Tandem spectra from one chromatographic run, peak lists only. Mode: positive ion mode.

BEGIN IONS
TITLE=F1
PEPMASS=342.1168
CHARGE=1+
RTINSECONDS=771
97.0350 16
98.0252 18
116.0082 15
133.0203 100
151.0096 25
178.0267 17
265.0682 9
266.0692 33
281.1143 11
285.1035 22
286.1016 11
323.1679 34
324.1662 59
325.1435 12
END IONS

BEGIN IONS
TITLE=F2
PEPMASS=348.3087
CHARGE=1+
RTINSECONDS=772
87.1189 1
122.0613 2
166.0480 6
242.2412 1
249.1971 1
256.2566 16
260.2074 1
268.2715 1
292.1167 3
300.2729 8
304.3441 1
330.2250 12
331.2022 3
348.3136 100
END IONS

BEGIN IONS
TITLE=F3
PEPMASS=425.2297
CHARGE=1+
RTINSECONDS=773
91.0878 3
119.0568 100
133.0069 11
141.0358 6
151.0245 5
161.0685 11
187.0787 6
215.0732 18
233.0845 5
275.1372 18
291.1258 19
365.1585 4
407.2415 7
408.3261 8
END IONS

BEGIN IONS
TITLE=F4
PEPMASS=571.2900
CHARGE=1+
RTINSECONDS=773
135.0206 58
136.0097 33
265.0795 17
266.0914 26
267.0987 13
285.1175 65
286.1288 95
287.1274 55
325.1583 49
326.1628 98
327.1554 100
328.1717 47
329.1522 33
459.2364 15
END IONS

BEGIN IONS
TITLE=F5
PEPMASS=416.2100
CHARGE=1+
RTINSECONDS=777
91.0507 4
119.0451 100
120.0232 63
126.9768 9
127.9601 3
133.0001 5
133.9631 3
277.0627 5
278.0504 8
280.1637 3
295.0690 17
296.0787 27
398.2138 5
399.2298 5
END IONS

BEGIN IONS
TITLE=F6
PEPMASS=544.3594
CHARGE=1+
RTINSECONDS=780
264.0679 6
304.3168 9
345.2678 5
362.1405 7
403.2506 15
496.3026 43
498.3471 7
508.3633 7
509.2475 10
514.3092 89
526.2842 100
527.2946 65
535.1955 9
535.8224 6
END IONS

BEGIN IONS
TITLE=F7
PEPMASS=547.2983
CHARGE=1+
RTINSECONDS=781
119.0427 11
233.0749 23
273.1128 16
411.0892 19
427.1397 20
456.2887 15
460.2971 15
501.2859 12
511.3069 20
512.3318 18
517.1757 46
529.3134 100
530.2338 45
538.4929 50
END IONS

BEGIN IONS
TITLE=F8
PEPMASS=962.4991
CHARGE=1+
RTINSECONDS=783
209.0826 5
359.3182 1
386.1651 2
493.2529 79
569.3011 1
737.2854 1
777.4265 100
778.5335 1
918.6238 3
927.3951 3
944.2453 5
945.5458 30
END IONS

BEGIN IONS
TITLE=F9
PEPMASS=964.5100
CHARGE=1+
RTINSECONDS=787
209.0858 4
493.3126 30
494.2415 66
495.3553 39
777.5044 5
778.5875 49
779.4179 100
780.4841 4
828.5044 3
870.1562 3
920.3349 3
929.4219 12
946.4305 20
947.5120 62
END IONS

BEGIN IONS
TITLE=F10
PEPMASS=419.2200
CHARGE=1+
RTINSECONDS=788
107.0157 9
135.0349 100
159.0378 8
265.2074 6
285.0811 19
325.1503 11
345.2106 20
349.2147 52
363.1537 28
373.2216 13
383.1754 39
384.2631 8
401.2136 49
402.2738 85
END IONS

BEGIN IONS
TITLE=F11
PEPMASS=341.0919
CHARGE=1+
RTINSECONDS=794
173.0441 18
209.0907 19
267.2535 6
281.1207 21
283.1637 7
284.1208 11
285.1051 61
295.1533 15
297.1927 7
299.1508 7
305.1680 10
313.1351 8
322.2169 15
323.1708 100
END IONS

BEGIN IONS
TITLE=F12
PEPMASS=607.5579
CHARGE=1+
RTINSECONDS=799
305.3242 4
352.1759 37
353.1606 53
499.2338 5
547.2603 7
551.2856 13
561.3156 11
572.3176 24
577.2844 11
578.0692 4
579.4310 7
589.3149 37
590.3781 100
591.1611 38
END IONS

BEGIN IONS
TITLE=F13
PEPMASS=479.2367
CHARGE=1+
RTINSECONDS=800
212.9583 3
381.2166 3
405.1578 11
419.2529 4
423.1996 5
433.2169 6
443.2418 5
447.1953 3
460.4078 3
461.2131 27
462.2194 7
470.0765 4
470.7999 3
479.2315 100
END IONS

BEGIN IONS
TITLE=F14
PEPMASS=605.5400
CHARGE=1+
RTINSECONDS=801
247.1839 14
265.1938 73
267.2065 28
302.2112 18
304.2423 100
321.2324 16
341.3240 10
352.1788 86
494.2446 10
531.4932 18
549.3283 10
575.3038 13
587.3421 51
588.2858 37
END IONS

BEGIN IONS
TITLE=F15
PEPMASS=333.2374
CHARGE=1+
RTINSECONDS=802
127.0086 10
233.1055 75
251.2067 6
263.1089 44
273.1457 5
277.1053 14
287.1596 13
291.1093 8
297.1620 8
303.1847 17
305.1457 12
314.2406 17
315.1745 100
316.1750 7
END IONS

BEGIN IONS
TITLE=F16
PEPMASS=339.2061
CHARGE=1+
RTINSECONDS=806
175.0402 2
239.0775 13
253.1187 3
265.1539 4
269.0941 7
277.1423 8
279.1243 5
283.1181 100
293.1287 2
295.1458 19
303.1790 10
320.2025 2
321.1778 20
322.2218 2
END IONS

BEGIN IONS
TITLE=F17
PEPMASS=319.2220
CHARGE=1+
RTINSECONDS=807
151.0451 5
221.0935 18
225.0421 1
237.1138 3
245.1031 1
249.0924 100
250.0582 2
257.1801 1
261.1429 1
263.0930 7
273.1564 3
283.0973 1
291.1891 13
301.1484 27
END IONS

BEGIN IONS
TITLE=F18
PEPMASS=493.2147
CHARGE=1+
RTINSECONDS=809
135.0175 12
184.0168 93
184.9935 19
209.0707 14
325.1648 17
327.1292 8
433.2881 6
457.2986 9
471.8344 72
474.3154 55
475.2966 100
476.1816 29
476.9769 21
484.1927 7
END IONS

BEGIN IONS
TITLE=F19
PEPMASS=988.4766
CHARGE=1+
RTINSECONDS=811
235.1476 4
493.2513 59
519.1904 59
520.1414 2
569.2932 5
736.5586 2
737.3192 7
777.4713 2
803.3821 52
926.8040 2
927.8099 6
928.6608 36
953.4108 4
971.4736 100
END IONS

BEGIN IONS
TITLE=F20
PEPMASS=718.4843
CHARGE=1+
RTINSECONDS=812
184.0009 86
401.1847 10
418.2139 15
509.9072 6
577.5110 61
601.2466 7
609.9171 19
673.9809 47
682.7520 5
683.3898 8
692.3604 5
700.4857 16
701.5013 100
710.0175 61
END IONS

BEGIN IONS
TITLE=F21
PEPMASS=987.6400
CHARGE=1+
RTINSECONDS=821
291.2558 1
882.5986 1
883.5991 1
925.6508 2
926.7484 10
927.6234 93
969.7556 3
970.6159 100
971.4147 3
END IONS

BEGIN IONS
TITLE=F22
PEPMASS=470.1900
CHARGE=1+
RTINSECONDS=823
184.0367 5
185.0291 3
199.0288 4
200.0410 3
235.0460 20
236.0605 15
383.1155 45
384.1122 100
401.0927 7
402.1013 16
434.1534 4
451.2789 3
452.2245 17
470.1966 7
END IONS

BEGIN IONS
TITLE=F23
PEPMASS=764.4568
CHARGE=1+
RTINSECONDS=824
156.9865 21
229.0491 4
270.9966 46
385.1799 9
403.2877 3
498.5605 2
499.2491 5
623.5794 7
687.4781 4
704.4785 14
727.8475 2
729.3743 100
746.4898 4
747.4454 44
END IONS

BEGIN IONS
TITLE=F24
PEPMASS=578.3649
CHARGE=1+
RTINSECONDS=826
265.2845 4
281.1879 4
324.1909 44
325.2660 3
342.2498 3
396.2379 3
480.2857 4
518.3213 3
522.3265 4
543.3052 12
548.2807 4
560.3443 67
561.3634 100
569.2249 3
END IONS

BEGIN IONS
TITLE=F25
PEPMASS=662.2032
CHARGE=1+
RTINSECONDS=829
419.3436 8
477.2971 3
549.1112 25
549.8393 5
601.0824 100
601.8516 20
627.3971 7
631.4328 3
632.3261 3
643.6219 7
644.4566 18
645.4254 13
653.0460 22
653.9348 3
END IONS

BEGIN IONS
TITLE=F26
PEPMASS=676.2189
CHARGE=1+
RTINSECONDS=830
289.2412 2
491.3462 2
535.4223 2
575.3876 2
615.4091 6
616.3979 30
632.3056 1
640.2284 2
641.4401 3
657.8055 5
658.4825 14
659.4503 100
660.4269 2
667.7592 2
END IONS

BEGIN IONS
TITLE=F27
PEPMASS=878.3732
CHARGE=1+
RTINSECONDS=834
256.2026 3
302.2175 12
303.2019 13
304.2330 100
544.3109 2
693.5309 1
787.3842 1
803.4897 2
815.3221 1
843.4237 3
860.5295 5
861.4783 7
END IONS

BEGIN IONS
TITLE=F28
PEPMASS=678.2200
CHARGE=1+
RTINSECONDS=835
173.0253 5
227.0275 7
457.2162 2
475.2307 24
493.4574 3
511.2168 67
617.3848 4
618.4120 4
643.3278 5
647.8668 5
648.5319 2
659.4331 5
660.4456 46
661.4595 100
END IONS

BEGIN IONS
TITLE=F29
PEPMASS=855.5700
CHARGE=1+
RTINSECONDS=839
291.2055 2
309.2470 1
335.2246 1
353.2860 1
397.2372 1
441.2687 1
793.5908 4
794.6034 26
795.5651 97
796.2071 5
837.6090 77
838.6195 100
839.7378 1
END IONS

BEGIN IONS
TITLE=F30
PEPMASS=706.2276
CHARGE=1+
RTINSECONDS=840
183.9991 100
185.0424 8
291.2579 8
292.1531 6
336.2604 6
580.4084 5
618.4728 5
620.2451 11
662.4319 7
671.3496 9
676.3364 8
687.6723 6
688.4218 28
689.4442 18
END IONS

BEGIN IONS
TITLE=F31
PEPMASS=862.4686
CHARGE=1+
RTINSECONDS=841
286.2314 8
287.2781 6
288.2300 3
493.3635 1
655.6849 1
677.4755 6
726.2476 3
775.5796 3
799.4266 1
806.4474 1
827.4391 100
828.4260 2
844.4072 11
845.5288 10
END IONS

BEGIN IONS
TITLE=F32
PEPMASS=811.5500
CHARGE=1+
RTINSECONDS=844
184.0186 1
291.1714 2
309.1477 1
335.2230 1
353.1839 1
668.3777 1
706.4910 1
749.6084 2
750.6400 9
751.5167 62
752.1904 3
793.5894 49
794.5105 100
795.2147 4
END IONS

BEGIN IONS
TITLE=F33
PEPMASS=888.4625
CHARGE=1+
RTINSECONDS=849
209.1165 2
419.2743 8
493.2357 100
569.3098 6
628.5839 1
703.3457 36
737.2859 28
777.3992 68
778.1390 2
870.4406 2
871.5389 17
END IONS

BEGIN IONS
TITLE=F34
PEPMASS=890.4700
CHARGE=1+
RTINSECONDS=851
420.1841 10
493.2599 40
494.2130 81
495.2150 67
570.2995 8
704.3481 19
705.3505 68
738.2779 15
739.3962 43
778.4069 28
779.3845 100
855.4282 19
872.6280 26
873.5370 41
END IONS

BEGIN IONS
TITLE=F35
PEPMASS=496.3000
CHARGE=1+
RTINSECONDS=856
184.0251 100
185.0126 10
186.0324 3
477.3129 22
478.3003 13
479.3322 3
END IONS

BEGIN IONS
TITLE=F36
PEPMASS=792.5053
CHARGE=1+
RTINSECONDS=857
184.0137 4
605.5779 2
606.5933 2
607.5729 12
651.5541 17
705.4901 3
749.5029 100
750.1826 4
774.4059 1
775.3951 1
END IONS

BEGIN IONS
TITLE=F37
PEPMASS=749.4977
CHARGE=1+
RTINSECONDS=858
177.0134 10
291.1726 39
309.1170 13
335.2020 26
353.1882 13
364.2217 10
397.1739 10
441.2584 10
617.4473 10
623.3549 20
661.4564 28
705.4877 41
706.4777 100
731.3998 13
END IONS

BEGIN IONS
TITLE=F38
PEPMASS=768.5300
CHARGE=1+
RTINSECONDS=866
291.1860 2
292.2224 1
336.2276 1
625.3837 1
627.5551 5
663.4812 1
706.5183 1
707.5120 4
708.5078 14
750.5350 37
751.4944 100
752.1942 4
END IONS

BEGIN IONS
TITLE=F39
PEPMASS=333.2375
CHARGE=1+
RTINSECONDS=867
233.1129 41
249.1109 6
251.1349 7
263.1367 83
270.2650 12
275.1826 9
277.1241 21
287.2082 12
297.1698 8
303.2174 22
305.1866 11
314.2766 27
315.1954 100
316.1595 7
END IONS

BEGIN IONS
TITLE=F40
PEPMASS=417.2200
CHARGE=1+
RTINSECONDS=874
119.0158 100
120.0254 68
121.0339 18
126.9543 7
157.0264 11
278.0518 6
279.0491 8
295.0994 6
296.0659 18
297.0648 27
347.1406 11
361.1171 18
371.1920 6
399.2096 30
END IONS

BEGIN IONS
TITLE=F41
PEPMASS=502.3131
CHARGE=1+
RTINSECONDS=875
242.1841 3
361.2447 23
415.2496 4
430.9666 9
432.1166 4
446.3409 3
456.3340 3
466.4170 2
467.2522 5
471.7447 6
472.3739 6
484.3085 22
485.3361 100
493.8202 49
END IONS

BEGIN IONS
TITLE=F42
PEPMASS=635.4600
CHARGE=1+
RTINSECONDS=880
291.1972 1
335.2305 1
336.2314 1
491.3046 1
492.2855 1
530.3976 1
574.4691 3
575.4069 13
617.5184 35
618.4119 100
619.1211 3
END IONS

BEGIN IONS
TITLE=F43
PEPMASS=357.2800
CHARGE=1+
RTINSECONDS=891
227.0466 55
228.0526 77
265.1694 3
283.1732 3
287.1094 1
297.1313 2
301.0900 7
311.2018 2
315.1212 3
321.1581 2
329.1644 2
339.2603 32
340.1853 100
340.9690 2
END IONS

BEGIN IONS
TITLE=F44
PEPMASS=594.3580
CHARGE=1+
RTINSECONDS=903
521.2976 1
559.3548 1
575.6901 1
576.6109 5
577.3142 11
594.3641 100
END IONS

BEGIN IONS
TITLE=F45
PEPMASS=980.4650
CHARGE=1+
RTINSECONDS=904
227.0084 10
493.2292 100
511.2435 44
720.8617 2
737.3797 6
740.8041 2
777.4209 61
778.3967 2
795.4030 66
804.8097 3
934.3861 3
945.4838 6
962.7083 10
963.4753 18
END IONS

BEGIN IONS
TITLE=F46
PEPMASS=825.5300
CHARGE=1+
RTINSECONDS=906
191.0253 5
235.0539 29
236.0493 5
247.1543 8
279.0531 13
291.1787 30
292.1985 10
323.0970 6
335.1935 17
336.2185 6
681.3671 6
765.5236 28
807.5419 81
808.5492 100
END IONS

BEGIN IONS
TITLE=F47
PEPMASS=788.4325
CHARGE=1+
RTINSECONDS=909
184.0095 14
184.9745 1
375.2029 2
393.2008 4
419.1961 8
603.5508 11
619.3378 3
637.3902 1
659.3500 2
677.3696 35
752.3327 1
753.3987 100
754.0681 3
771.4585 1
END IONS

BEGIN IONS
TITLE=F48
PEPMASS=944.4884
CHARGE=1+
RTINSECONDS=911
327.1488 4
493.3262 8
573.4083 3
623.4044 5
661.6091 4
705.5149 4
741.4492 4
759.3939 8
777.4343 10
793.4389 13
809.6268 5
909.4346 14
926.5607 4
927.4625 100
END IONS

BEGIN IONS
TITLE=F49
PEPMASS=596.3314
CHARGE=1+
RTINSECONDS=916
184.0607 100
550.3836 1
561.3488 2
578.3873 3
579.3665 3
END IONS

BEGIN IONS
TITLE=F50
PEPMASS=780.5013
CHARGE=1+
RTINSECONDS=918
191.0218 3
235.0607 16
247.1202 4
279.0850 7
291.1849 19
317.1880 3
323.0813 4
335.2084 10
637.2979 5
719.5463 4
720.4813 33
762.6686 4
763.4893 100
764.1887 3
END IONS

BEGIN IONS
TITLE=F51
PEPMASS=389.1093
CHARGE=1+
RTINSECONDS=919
296.9643 45
305.0206 11
315.1100 12
333.1014 47
342.2418 12
343.1449 15
351.1428 33
352.2185 16
353.2046 53
357.1609 9
361.0811 20
370.2394 18
371.2057 100
372.2861 10
END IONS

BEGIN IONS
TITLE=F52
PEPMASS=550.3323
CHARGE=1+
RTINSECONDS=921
265.1302 2
491.2325 1
506.2364 1
507.2328 6
514.4313 1
515.3197 2
532.3542 3
533.3533 17
541.3504 1
550.3252 100
END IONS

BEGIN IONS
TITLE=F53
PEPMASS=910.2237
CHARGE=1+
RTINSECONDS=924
282.9550 24
570.3430 7
627.6985 7
628.5963 6
649.5982 71
650.5357 67
788.5438 4
823.1283 100
823.8254 6
866.5716 4
874.5104 6
891.9942 13
892.6076 35
893.5405 33
END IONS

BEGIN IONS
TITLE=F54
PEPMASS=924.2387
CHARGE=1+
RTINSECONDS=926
724.4908 3
738.5789 6
739.6853 5
804.4590 4
823.2694 30
862.7208 5
878.4786 7
880.4910 6
889.5801 3
905.8470 9
906.7749 100
907.6833 23
908.5656 3
909.5645 4
END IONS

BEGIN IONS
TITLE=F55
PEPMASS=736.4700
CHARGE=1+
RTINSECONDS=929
191.0418 2
235.0876 10
247.1691 3
279.1010 5
291.2225 15
305.2197 2
323.1227 3
335.2251 7
593.3240 5
675.5313 3
676.4941 27
718.6115 3
719.4910 100
720.2100 4
END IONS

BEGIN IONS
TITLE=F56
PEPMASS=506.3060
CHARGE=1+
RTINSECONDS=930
265.1324 7
324.9930 3
407.1049 4
408.3216 1
433.2249 1
469.2706 2
470.3224 1
471.3299 2
487.3297 2
488.4122 12
489.2890 93
489.9694 3
506.3009 100
END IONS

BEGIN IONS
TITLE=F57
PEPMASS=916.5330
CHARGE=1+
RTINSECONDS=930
235.0398 7
238.9739 10
247.1436 11
279.0749 6
283.0227 51
289.1650 6
291.1678 51
299.1024 7
317.2173 7
327.1144 17
335.1719 24
371.1131 7
773.3207 10
899.4843 100
END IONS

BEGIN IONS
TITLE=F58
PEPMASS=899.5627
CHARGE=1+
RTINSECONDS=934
296.1360 20
440.3185 20
484.3539 27
528.3938 46
572.4137 43
616.4492 33
660.4681 43
720.5765 20
748.5095 100
751.4462 20
764.5117 23
765.4548 20
792.5430 26
808.5568 64
END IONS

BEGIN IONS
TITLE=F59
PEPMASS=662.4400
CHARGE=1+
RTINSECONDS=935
177.0281 4
205.0242 6
247.1520 4
291.1870 22
317.1939 4
335.2106 14
491.2737 18
550.3237 15
551.3201 45
573.4179 5
617.4296 100
618.3878 11
644.3490 5
645.3859 18
END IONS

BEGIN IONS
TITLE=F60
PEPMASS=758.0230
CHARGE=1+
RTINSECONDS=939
183.9806 39
281.0783 3
339.9640 100
340.8587 3
503.2285 3
603.6295 3
698.5386 2
711.4098 4
723.4285 3
727.4712 2
730.5721 3
739.3339 7
740.4025 15
741.2613 26
END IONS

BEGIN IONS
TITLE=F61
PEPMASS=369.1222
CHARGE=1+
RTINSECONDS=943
119.0570 21
287.2894 8
295.2365 9
297.0763 14
298.1368 41
299.0917 100
313.1544 88
327.1965 16
331.2550 24
332.3731 8
333.2888 13
341.2824 17
350.2725 8
351.2346 49
END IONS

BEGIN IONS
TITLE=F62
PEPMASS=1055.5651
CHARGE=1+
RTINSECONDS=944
361.2389 25
413.2518 47
484.3241 2
502.2563 71
503.4595 1
554.2916 100
END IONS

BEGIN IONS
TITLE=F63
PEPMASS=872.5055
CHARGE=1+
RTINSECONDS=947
194.9632 7
235.0784 6
238.9825 10
247.1556 14
283.0208 49
291.1808 54
299.1373 7
317.2416 7
327.0366 14
335.2052 25
371.1132 7
459.1138 7
729.3417 13
855.4244 100
END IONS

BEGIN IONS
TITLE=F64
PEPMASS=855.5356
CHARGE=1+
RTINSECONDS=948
296.1516 25
340.1910 22
440.3076 24
471.3083 24
484.3378 37
528.3531 53
572.4009 36
616.4336 41
704.4835 100
707.4059 21
720.4763 25
721.4349 22
748.5303 22
764.5129 58
END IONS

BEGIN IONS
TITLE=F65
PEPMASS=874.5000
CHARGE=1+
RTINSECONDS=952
197.0794 8
241.1011 8
247.1776 10
283.0896 10
285.0662 36
291.2490 45
299.2189 9
329.1054 12
335.2333 21
689.7462 35
731.4702 11
839.5519 8
856.6364 12
857.5181 100
END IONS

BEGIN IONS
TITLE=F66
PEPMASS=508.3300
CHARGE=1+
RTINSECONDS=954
124.9353 1
184.0430 100
421.2657 5
490.3411 95
491.3244 18
508.3273 25
END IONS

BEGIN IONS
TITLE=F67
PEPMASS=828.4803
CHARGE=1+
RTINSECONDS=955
195.0020 10
235.0771 7
239.0048 11
247.1452 14
283.0288 58
291.1849 62
299.1448 8
317.1951 8
327.0543 20
335.1996 33
371.0920 10
415.1287 9
685.3257 21
811.4705 100
END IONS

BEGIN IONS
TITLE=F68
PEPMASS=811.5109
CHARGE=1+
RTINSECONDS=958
296.1638 41
340.2095 30
440.3250 31
471.2993 26
484.3588 58
515.3744 27
528.3719 44
572.4173 47
660.4843 100
676.4984 25
677.4208 24
704.5041 22
720.4857 62
794.5132 24
END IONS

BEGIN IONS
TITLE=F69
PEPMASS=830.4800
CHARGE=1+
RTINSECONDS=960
240.9974 10
247.1429 16
283.0076 23
284.0512 12
285.0256 43
291.1708 65
292.1846 24
317.1911 10
329.0522 15
335.2255 31
336.2153 12
687.3160 17
812.4654 77
813.4611 100
END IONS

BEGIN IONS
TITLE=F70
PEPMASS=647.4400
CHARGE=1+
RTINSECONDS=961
191.0418 5
235.0533 19
247.1632 5
279.0824 9
291.1787 28
317.1916 4
323.0922 5
335.2020 16
505.2462 20
587.4055 61
629.5065 4
630.4244 100
631.3997 95
632.0665 5
END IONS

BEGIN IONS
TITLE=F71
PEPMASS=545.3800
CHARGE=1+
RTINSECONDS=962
184.0056 6
184.9984 1
430.9879 1
485.3158 15
527.3848 16
528.3458 100
END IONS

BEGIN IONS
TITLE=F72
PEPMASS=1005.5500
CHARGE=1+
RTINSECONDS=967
387.2580 48
493.3395 37
494.2589 39
528.2756 54
535.3666 28
536.3162 29
777.4883 49
778.3831 93
820.4885 98
845.4999 25
958.9395 29
970.5781 24
987.5831 100
988.5389 75
END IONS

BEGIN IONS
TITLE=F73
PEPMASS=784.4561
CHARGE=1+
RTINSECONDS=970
194.9903 11
235.0800 7
239.0007 13
247.1589 18
279.1071 7
283.0312 64
291.1898 71
317.2177 8
327.0417 22
335.2029 38
371.0953 11
415.1052 8
641.2875 28
767.4525 100
END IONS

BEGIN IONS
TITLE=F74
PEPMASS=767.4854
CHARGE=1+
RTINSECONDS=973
296.1643 46
340.2032 34
384.2403 21
427.3121 21
440.3087 51
471.3555 36
484.3587 44
515.3220 23
528.3987 51
616.4353 100
633.3938 23
660.4834 22
676.4879 51
750.4950 28
END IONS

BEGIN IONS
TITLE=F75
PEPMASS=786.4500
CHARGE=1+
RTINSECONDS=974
184.0143 23
196.9821 10
235.0777 9
240.9778 9
247.1399 15
283.0448 13
285.0248 52
291.1735 61
292.1491 12
329.0966 17
335.2195 34
643.2723 25
768.5449 26
769.4346 100
END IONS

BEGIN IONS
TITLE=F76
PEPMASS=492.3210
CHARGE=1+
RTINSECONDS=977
337.2495 6
363.2635 3
377.2880 3
419.2031 3
421.2872 26
422.2775 13
435.2400 4
436.2097 21
456.3097 6
457.2347 4
474.3024 19
475.2719 100
476.1628 2
483.8657 45
END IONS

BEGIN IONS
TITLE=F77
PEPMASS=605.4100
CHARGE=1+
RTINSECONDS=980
209.0372 2
235.0400 8
236.0478 4
265.1747 2
279.0671 3
291.1727 7
292.1753 8
335.2057 5
336.2018 7
461.1974 8
462.2142 12
587.4384 12
588.3811 100
588.9904 4
END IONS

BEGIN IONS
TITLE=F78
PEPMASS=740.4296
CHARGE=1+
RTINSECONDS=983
150.9554 12
194.9512 11
235.0520 7
238.9793 13
247.1439 17
283.0383 59
291.1973 76
317.2067 8
327.0588 22
335.2133 40
371.0760 10
415.0853 7
597.2621 39
723.4391 100
END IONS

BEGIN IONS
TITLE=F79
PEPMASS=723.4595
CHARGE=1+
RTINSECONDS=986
296.1471 52
340.1760 41
427.2983 26
428.2503 21
440.3149 45
471.2906 41
484.3310 54
515.3675 34
528.3710 22
572.4029 100
616.4291 23
632.4245 47
660.4237 24
706.4448 67
END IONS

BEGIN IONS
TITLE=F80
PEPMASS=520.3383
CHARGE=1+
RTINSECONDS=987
184.0627 47
449.2715 4
450.3059 2
483.3624 2
484.3510 1
501.3462 1
502.3423 100
503.2957 4
END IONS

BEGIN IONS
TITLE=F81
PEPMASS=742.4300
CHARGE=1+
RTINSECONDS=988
152.9650 16
196.9788 8
241.0331 10
247.1478 14
283.0167 7
285.0488 46
291.1754 54
292.2747 7
317.1793 7
329.0664 14
335.1893 33
373.1781 8
599.2590 32
725.4131 100
END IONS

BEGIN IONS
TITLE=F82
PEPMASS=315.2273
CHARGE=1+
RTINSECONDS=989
89.0568 18
117.0398 100
121.0316 11
133.0359 58
165.0598 55
177.0552 21
187.0843 13
193.0692 13
209.0637 99
227.0858 20
245.1236 41
259.1706 11
269.1709 9
297.1658 51
END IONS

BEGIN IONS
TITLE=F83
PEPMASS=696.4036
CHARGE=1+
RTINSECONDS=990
150.9541 31
194.9645 13
209.0492 11
235.0850 7
239.0208 12
247.1519 14
283.0532 58
291.1948 66
327.0452 21
335.2148 40
371.0568 10
553.2231 72
678.5670 9
679.4105 100
END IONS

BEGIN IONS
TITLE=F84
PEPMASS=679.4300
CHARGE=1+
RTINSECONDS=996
239.1006 12
296.1474 32
340.1924 18
384.2520 12
396.2629 11
427.2972 16
440.2954 29
471.3330 19
515.3848 17
528.3901 54
531.3037 22
588.4163 22
661.4739 11
662.4465 100
END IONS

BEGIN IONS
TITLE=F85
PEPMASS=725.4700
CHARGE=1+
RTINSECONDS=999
296.1386 29
297.1496 27
364.2263 59
365.2267 42
429.2836 27
442.3083 36
473.4068 29
486.4216 44
517.4410 29
574.3931 100
634.5093 55
662.5229 29
707.4221 57
708.4116 65
END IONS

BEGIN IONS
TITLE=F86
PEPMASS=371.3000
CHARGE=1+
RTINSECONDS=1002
227.0748 34
228.0688 44
268.1832 3
315.1187 3
353.3333 11
354.2112 100
355.0229 4
END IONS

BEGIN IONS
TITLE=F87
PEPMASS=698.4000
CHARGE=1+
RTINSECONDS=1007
152.9350 28
165.0191 6
196.9601 7
209.0646 7
241.0112 9
247.1689 11
285.0406 47
291.1646 54
292.2088 6
329.0597 17
335.2078 32
373.0851 8
555.2234 49
681.3591 100
END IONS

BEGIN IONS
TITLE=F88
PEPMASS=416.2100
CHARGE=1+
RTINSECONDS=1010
91.0474 4
119.0218 100
120.0214 59
126.9466 10
127.9705 3
133.0113 7
277.0541 4
278.0505 7
280.0589 4
295.0293 18
296.0582 26
397.2085 3
398.1956 10
399.2384 12
END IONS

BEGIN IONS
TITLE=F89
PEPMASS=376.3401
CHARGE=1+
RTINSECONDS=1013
115.0335 4
116.0642 2
166.0646 3
284.2645 10
305.1505 4
306.1624 3
315.2345 17
316.2427 28
320.2014 2
328.3301 5
344.2052 3
358.2842 13
359.1835 4
376.3373 100
END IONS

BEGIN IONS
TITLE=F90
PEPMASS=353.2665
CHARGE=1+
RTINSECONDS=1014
133.0290 6
165.0623 5
227.0830 100
283.1131 6
291.1995 27
297.1260 49
307.1616 7
309.1868 8
311.1463 4
315.2080 22
317.2089 7
325.1638 7
335.2087 49
336.2229 7
END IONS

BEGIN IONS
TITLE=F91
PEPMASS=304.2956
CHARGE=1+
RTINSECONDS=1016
118.0963 5
122.0185 87
212.1683 55
217.1255 5
218.1110 6
233.1558 4
242.1529 10
248.0626 8
256.1921 100
260.2823 6
268.2224 5
285.1590 11
286.1912 64
287.0820 18
END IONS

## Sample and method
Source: Homo sapiens
MS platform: LTQ Orbitrap Velos
Preparation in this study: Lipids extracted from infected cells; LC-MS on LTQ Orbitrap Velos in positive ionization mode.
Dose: MOI 5
Time: 0 h post-infection
Treatment: icSARS-CoV infection
Strain: 2B4
Method: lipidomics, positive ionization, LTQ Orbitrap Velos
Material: cells
Dataset: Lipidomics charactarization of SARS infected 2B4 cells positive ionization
